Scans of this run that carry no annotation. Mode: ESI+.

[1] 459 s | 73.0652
'73.0653','100'
'55.0549','15'
'56.0502','13'
'56.3970','5'

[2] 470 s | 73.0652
'73.0652','100'
'55.0548','14'
'56.0501','13'
'51.2303','9'
'55.6933','8'
'50.9188','7'

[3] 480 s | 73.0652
'73.0651','100'
'50.5738','35'
'52.6387','31'

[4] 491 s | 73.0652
'73.0653','100'
'68.6013','10'
'56.0502','10'
'70.5152','9'
'64.1437','8'
'58.1409','7'

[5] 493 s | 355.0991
'207.0282','100'
'113.0597','22'
'189.0180','21'
'161.0960','9'
'249.1844','8'
'323.0895','7'
'307.8974','5'
'288.1298','5'
'240.2800','5'
'268.9784','4'
'143.8289','4'
'118.0792','4'
'73.0472','4'
'167.0930','4'
'103.0196','4'
'113.0521','4'
'151.8922','4'
'137.1567','4'

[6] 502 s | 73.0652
'73.0652','100'
'56.0501','20'
'55.0549','12'
'52.9056','9'
'53.3699','9'

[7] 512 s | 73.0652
'73.0652','100'
'56.0502','25'
'52.4303','18'
'65.8132','17'
'53.4173','15'

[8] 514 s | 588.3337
'489.2674','100'
'588.3342','34'
'418.2302','30'
'452.4461','8'
'440.9167','6'
'510.3590','6'
'212.1005','6'
'72.0882','6'
'214.1125','6'

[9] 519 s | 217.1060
'217.1048','100'
'155.0695','83'
'173.0803','76'
'69.0704','46'
'111.0440','37'
'111.1169','27'
'83.0495','26'
'129.0700','16'
'101.0598','5'
'55.0549','5'
'95.0858','4'
'199.0962','4'
'149.0118','4'
'129.0543','4'
'117.9710','4'
'131.0012','3'
'91.0544','3'
'149.0959','3'
'89.0600','3'
'181.1223','3'
'81.0699','3'
'83.0861','3'

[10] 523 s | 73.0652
'73.0652','100'
'56.0501','15'
'57.0765','12'
'50.6361','12'
'54.1383','11'
'51.4141','11'

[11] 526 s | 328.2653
'75.0265','100'
'98.9843','36'
'93.0368','30'
'304.2290','19'
'117.0729','18'
'286.2188','13'
'76.0260','3'
'242.2281','2'
'305.2342','2'
'260.2415','1'
'293.1721','1'

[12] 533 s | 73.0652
'73.0652','100'
'71.1263','15'
'56.2372','15'
'55.9328','14'
'56.3912','14'
'70.5332','14'
'62.9413','14'

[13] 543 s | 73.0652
'73.0652','100'
'56.0500','21'
'69.1891','11'
'69.2133','10'

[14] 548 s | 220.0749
'220.0750','100'
'121.1011','13'
'81.0700','8'
'127.0445','6'
'93.0705','6'
'79.9863','6'
'93.1023','6'
'79.9923','5'

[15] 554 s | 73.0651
'73.0653','100'
'56.0501','20'
'64.1879','12'
'50.2419','11'
'52.8664','10'

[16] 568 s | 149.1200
'121.0279','100'
'73.0650','95'
'59.0494','27'
'105.0334','16'

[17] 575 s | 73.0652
'73.0652','100'
'56.0499','11'
'67.0603','10'
'64.1663','9'
'67.9586','9'
'66.4473','9'

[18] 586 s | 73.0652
'73.0652','100'
'56.0500','18'
'57.2806','13'
'53.4172','12'
'57.4058','10'

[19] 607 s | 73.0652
'73.0652','100'
'57.0502','26'
'53.1447','20'
'56.3044','16'

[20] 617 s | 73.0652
'73.0652','100'
'52.4707','25'
'56.9986','22'
'70.4136','20'
'55.4286','19'
'57.0388','18'
'57.3160','18'

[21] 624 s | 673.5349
'75.0265','100'
'117.0729','33'
'93.0369','26'
'304.2293','21'
'286.2188','15'
'328.2650','8'
'370.2579','3'
'305.2303','2'
'76.0260','2'
'398.6714','1'
'430.3025','1'
'73.9336','1'

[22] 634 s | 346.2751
'75.0265','100'
'304.2290','47'
'286.2185','47'
'93.0368','23'
'117.0729','21'
'287.2209','6'
'305.2317','6'
'242.2290','5'
'230.2107','4'
'260.2397','3'
'76.0260','2'
'57.0706','1'
'76.0300','1'

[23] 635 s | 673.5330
'75.0265','100'
'117.0728','38'
'93.0368','23'
'304.2291','22'
'286.2173','16'
'328.2640','10'
'493.1577','2'
'148.8093','2'
'472.2967','2'
'76.0298','1'
'251.9850','1'
'66.0036','1'
'50.0251','1'

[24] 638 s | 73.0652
'73.0653','100'
'56.0501','24'
'50.6361','20'
'51.8669','18'
'60.2615','17'

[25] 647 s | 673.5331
'75.0265','100'
'117.0728','43'
'93.0368','33'
'304.2280','23'
'286.2187','16'
'328.2643','15'
'329.2696','2'
'360.2379','2'
'387.9610','1'
'556.9630','1'
'72.9154','1'
'180.1646','1'
'158.1077','1'
'108.0437','1'
'62.8871','1'
'62.9763','1'

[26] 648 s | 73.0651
'73.0653','100'
'68.1996','21'
'50.1091','16'

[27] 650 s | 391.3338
'149.0229','100'
'75.0265','52'
'304.2297','26'
'286.2193','10'
'117.0730','9'
'241.1909','5'
'200.0961','5'
'93.0369','5'
'389.7629','5'
'263.1553','5'
'164.0076','5'
'299.3352','5'
'57.0706','5'
'85.0828','4'
'58.9987','3'

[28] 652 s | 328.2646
'75.0264','100'
'93.0368','26'
'117.0728','17'
'286.2183','14'
'304.2281','14'
'76.0260','3'
'242.2287','3'
'305.2323','2'
'98.9843','2'

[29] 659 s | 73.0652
'73.0651','100'
'52.9639','19'
'70.0413','19'
'66.7021','18'
'64.8665','17'
'71.0421','17'
'50.7926','16'

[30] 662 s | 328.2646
'75.0265','100'
'93.0368','28'
'117.0728','18'
'304.2289','16'
'286.2182','13'
'76.0260','3'
'305.2324','2'
'98.9844','2'
'287.2224','2'
'76.0299','1'
'242.2300','1'

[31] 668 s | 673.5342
'75.0265','100'
'117.0729','46'
'93.0369','28'
'304.2292','28'
'286.2197','15'
'328.2645','11'
'360.2375','5'
'323.1815','2'
'76.0261','1'
'401.7306','1'
'72.9154','1'
'161.9668','1'

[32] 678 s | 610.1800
'355.0679','100'
'285.0084','70'
'73.0472','69'
'299.0608','47'
'239.0939','45'
'221.0835','38'
'91.0575','31'
'149.0442','29'
'268.9777','29'
'167.0552','17'
'281.0486','17'
'356.0679','14'
'418.9951','12'
'344.9758','9'
'400.9836','9'
'286.0092','8'
'300.0608','4'
'225.0426','4'
'240.0964','3'
'285.0390','3'
'494.0767','2'
'75.0263','2'

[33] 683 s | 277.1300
'157.0490','100'
'129.0178','19'
'115.0389','18'
'133.0492','10'
'139.0023','4'
'158.0524','4'
'105.0183','3'
'111.0073','3'
'242.8662','2'

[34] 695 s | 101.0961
'59.0610','100'
'58.0657','22'
'60.0447','13'
'69.4921','11'
'88.3215','10'

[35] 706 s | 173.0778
'173.0781','100'
'131.0855','13'
'144.8235','6'
'79.8919','6'
'76.9517','5'
'64.9484','5'
'59.9387','4'
'53.9041','4'

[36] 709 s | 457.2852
'401.2231','100'
'345.1611','33'
'402.2278','26'
'455.7379','8'
'406.4033','8'
'348.9073','7'
'69.0991','5'

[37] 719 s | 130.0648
'130.0649','100'
'89.0601','12'
'88.1122','11'
'84.0813','11'
'73.0652','9'
'94.9428','6'
'80.0455','6'

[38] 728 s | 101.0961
'59.0610','100'
'74.0968','15'
'58.0656','14'

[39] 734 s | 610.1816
'285.0086','100'
'73.0473','96'
'355.0684','93'
'299.0582','51'
'268.9783','48'
'239.0946','40'
'221.0844','40'
'91.0576','39'
'149.0450','28'
'281.0506','14'
'167.0549','14'
'418.9952','11'
'400.9856','10'
'368.9463','8'
'75.0264','7'
'162.9323','7'
'261.7747','6'
'97.0895','6'

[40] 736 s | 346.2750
'75.0265','100'
'304.2289','68'
'286.2185','44'
'341.3031','35'
'93.0368','33'
'117.0729','25'
'305.2313','10'
'342.3063','8'
'287.2207','6'
'230.2106','5'
'242.2287','4'
'76.0260','3'
'346.2769','3'
'260.2404','3'
'328.2661','2'
'296.0609','2'
'57.0704','2'
'76.0298','1'

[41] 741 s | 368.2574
'359.3135','100'
'341.3029','96'
'310.3087','32'
'342.3055','23'
'360.3167','23'
'346.2745','16'
'328.2646','14'
'368.2567','13'
'311.3133','6'
'343.3093','3'
'361.3215','3'
'279.1577','3'
'149.0229','3'
'347.2790','3'
'205.0856','3'
'304.2300','2'
'267.1298','2'
'159.0985','1'
'57.0706','1'
'72.9172','1'
'90.9719','1'
'94.8570','1'

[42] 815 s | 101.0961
'59.0610','100'
'74.0968','11'
'58.0658','11'
'80.1018','6'

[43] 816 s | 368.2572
'338.3397','100'
'339.3427','24'
'368.2578','20'
'360.3211','17'
'346.2735','9'
'328.2655','7'
'301.1419','6'
'361.3265','6'
'329.2688','2'
'279.1598','2'
'199.0056','2'
'205.0865','2'
'72.9134','1'
'149.0229','1'
'203.2576','1'
'191.0014','1'
'191.0365','1'

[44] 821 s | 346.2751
'75.0265','100'
'304.2287','67'
'338.3396','51'
'286.2182','39'
'93.0368','32'
'117.0729','25'
'339.3430','13'
'305.2315','10'
'287.2208','7'
'242.2285','5'
'230.2104','5'
'76.0261','3'
'328.2638','3'
'346.2733','3'
'260.2409','2'
'340.3480','2'
'185.1147','1'
'301.1376','1'

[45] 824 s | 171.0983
'171.0988','100'
'89.0711','15'
'72.0451','9'
'122.9648','7'
'123.8604','7'
'59.9686','6'
'77.9630','6'
'51.9604','5'

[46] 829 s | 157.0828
'157.0831','100'
'102.0915','5'
'111.0805','3'
'128.0567','3'
'70.0650','3'
'69.0703','2'
'73.9792','2'

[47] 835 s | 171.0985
'171.0986','100'
'89.0714','16'
'107.0856','16'
'69.0705','11'
'72.0445','9'
'93.0705','7'
'91.0910','6'
'149.0461','6'

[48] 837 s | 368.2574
'368.2567','100'
'148.9474','6'
'158.9464','5'

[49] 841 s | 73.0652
'73.0653','100'
'70.6529','16'
'51.3673','12'

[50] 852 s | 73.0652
'73.0652','100'
'57.2208','38'

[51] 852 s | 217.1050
'217.1042','100'
'155.0697','25'
'173.0805','22'
'69.0703','13'
'111.0441','11'
'83.0494','9'
'111.1168','4'
'135.9265','3'
'129.0544','3'
'149.0119','3'
'89.0597','3'

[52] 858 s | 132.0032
'88.0045','100'
'115.9639','96'
'89.0022','44'
'97.0096','43'
'117.9594','36'
'98.0073','18'
'98.9614','7'
'78.9993','6'
'100.0144','4'
'116.9715','4'
'79.0182','4'
'113.9635','3'
'56.9654','3'
'106.0148','3'
'100.9568','2'
'118.9672','2'
'79.9970','2'
'72.9376','2'
'60.0451','2'
'97.9532','2'
'101.0115','2'
'70.0131','1'

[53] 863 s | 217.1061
'217.1046','100'
'173.0803','64'
'155.0698','53'
'111.0440','31'
'69.0704','26'
'111.1167','18'
'83.0495','13'
'131.0011','11'
'176.9841','9'
'129.0695','9'
'149.0114','9'
'177.0066','8'
'157.9657','7'
'132.9939','7'
'89.0598','7'
'101.0595','7'
'176.9710','5'
'128.9505','4'
'96.9611','4'
'129.9707','3'
'158.9731','3'
'84.9598','3'

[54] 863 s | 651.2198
'471.1580','100'
'335.1634','28'
'415.1322','17'
'469.1412','16'
'472.1643','12'
'226.9384','11'
'470.1571','8'
'333.1500','7'
'489.1744','3'
'467.1229','3'
'353.1783','3'
'267.9436','3'
'332.9654','3'
'336.1694','2'
'331.1316','2'
'337.2723','2'
'403.1366','2'
'397.1261','2'
'328.0364','2'
'169.8668','2'
'57.0858','1'
'66.9503','1'

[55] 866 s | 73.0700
'56.0500','100'
'67.2209','66'
'53.4155','61'
'69.8634','55'
'60.3305','52'
'59.8071','50'

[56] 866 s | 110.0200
'87.0042','100'
'72.9375','19'
'96.0094','12'
'77.9991','11'
'88.0044','10'
'90.9479','8'
'79.0182','7'
'56.9654','6'
'97.0097','5'
'70.0130','4'
'88.0233','3'
'69.0703','1'
'61.0079','1'

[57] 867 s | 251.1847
'149.0228','100'
'59.0498','26'
'228.9230','13'
'210.9507','12'
'194.9411','12'
'113.9637','10'
'120.0569','10'
'137.9636','6'
'98.9842','5'
'101.0598','4'
'141.9588','4'
'130.9668','4'
'150.0260','4'
'84.9602','4'
'95.0861','3'
'148.8074','3'
'81.0700','3'
'72.9377','3'
'113.9303','3'

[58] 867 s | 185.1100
'84.9600','100'
'117.9796','58'
'99.9693','38'
'125.9860','35'
'185.1139','29'
'143.9583','19'
'115.9637','18'
'114.9562','16'
'143.0630','15'
'161.9691','12'
'116.9718','12'
'98.9615','11'
'143.9963','11'
'139.9873','8'
'167.0983','8'
'113.9637','7'
'102.9704','7'
'75.0265','6'
'69.0452','5'
'127.9750','4'
'107.0855','4'
'93.0699','2'

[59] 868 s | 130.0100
'113.9636','100'
'87.0043','41'
'111.9683','8'
'96.0095','6'
'112.9667','5'
'72.9375','5'
'77.9991','4'
'88.0045','4'
'115.9638','3'
'78.9973','3'
'97.0087','3'
'70.9422','3'
'86.0067','2'
'89.0600','2'
'88.0759','2'
'69.0704','2'
'84.0812','2'
'126.9717','2'
'73.0653','1'
'90.9480','1'
'114.9655','1'
'71.0496','1'

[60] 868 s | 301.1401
'237.9070','100'
'236.8773','75'
'219.8967','59'
'206.8874','36'
'254.8872','33'
'301.1391','31'
'218.8663','28'
'208.8818','28'
'224.8985','19'
'237.8821','7'
'226.8938','7'
'255.9175','7'
'255.8828','7'
'113.9635','7'
'188.8768','5'
'236.9487','4'
'237.1491','4'
'253.8149','4'
'293.1118','3'
'81.0703','3'
'66.0041','3'

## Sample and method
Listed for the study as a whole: Bacteria, Fungi
Acquired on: Q Exactive Plus
Preparation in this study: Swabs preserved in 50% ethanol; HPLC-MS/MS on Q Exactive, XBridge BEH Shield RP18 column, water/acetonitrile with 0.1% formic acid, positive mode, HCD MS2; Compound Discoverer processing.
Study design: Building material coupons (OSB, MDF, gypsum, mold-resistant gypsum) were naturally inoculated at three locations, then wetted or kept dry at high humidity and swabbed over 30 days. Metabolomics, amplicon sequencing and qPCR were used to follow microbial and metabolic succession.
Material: building material coupon swab
Setting: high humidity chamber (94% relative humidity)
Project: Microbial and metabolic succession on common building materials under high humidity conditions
